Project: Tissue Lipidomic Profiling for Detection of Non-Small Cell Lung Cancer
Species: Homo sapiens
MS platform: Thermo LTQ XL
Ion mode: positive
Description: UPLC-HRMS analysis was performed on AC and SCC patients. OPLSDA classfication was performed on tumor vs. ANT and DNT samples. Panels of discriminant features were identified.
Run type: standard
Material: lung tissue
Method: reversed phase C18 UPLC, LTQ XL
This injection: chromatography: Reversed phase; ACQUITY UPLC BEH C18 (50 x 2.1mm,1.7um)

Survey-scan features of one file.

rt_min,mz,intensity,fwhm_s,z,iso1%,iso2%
10.71,79.020,1.3e5,19,-,-,-
10.75,102.127,3.9e5,19,-,-,-
10.75,64.015,2.0e5,17,-,-,-
10.75,88.075,3.6e4,69,-,-,-
10.83,121.121,3.3e5,26,-,-,-
10.86,102.127,3.6e5,10,-,-,-
10.86,138.054,1.4e5,26,-,-,-
10.91,64.015,1.8e5,12,-,-,-
10.99,102.090,2.5e5,10,-,-,-
10.99,168.122,3.9e4,243,-,-,-
11.03,79.020,1.3e5,10,1,2,-
11.03,103.111,7.7e4,17,-,-,-
11.03,90.976,2.4e4,284,-,-,-
11.07,84.080,4.4e5,14,-,-,-
11.07,121.121,3.3e5,19,-,-,-
11.07,138.054,1.3e5,12,-,-,-
11.07,59.059,7.8e4,12,-,-,-
11.11,102.090,2.5e5,10,-,-,-
11.23,102.127,4.0e5,27,-,-,-
11.23,64.015,1.8e5,22,1,1,-
11.23,132.101,8.3e4,22,-,-,-
11.23,59.059,6.8e4,36,-,-,-
11.27,84.080,4.2e5,17,-,-,-
11.31,103.111,7.2e4,17,-,-,-
11.31,60.043,2.6e4,103,-,-,-
11.35,79.020,1.3e5,24,-,-,-
11.39,102.127,3.7e5,12,-,-,-
11.39,103.111,8.3e4,17,-,-,-
11.43,121.121,3.4e5,24,-,-,-
11.43,102.090,2.8e5,12,-,-,-
11.43,171.148,4.2e4,17,-,-,-
11.51,138.054,1.3e5,24,-,-,-
11.51,79.020,1.3e5,22,-,-,-
11.55,151.096,1.9e4,14,-,-,-
11.59,84.080,4.4e5,34,-,-,-
11.63,59.048,1.8e4,87,-,-,-
11.67,84.080,4.4e5,12,-,-,-
11.67,102.127,3.9e5,27,-,-,-
11.67,103.111,7.7e4,17,-,-,-
11.67,59.059,7.1e4,43,-,-,-
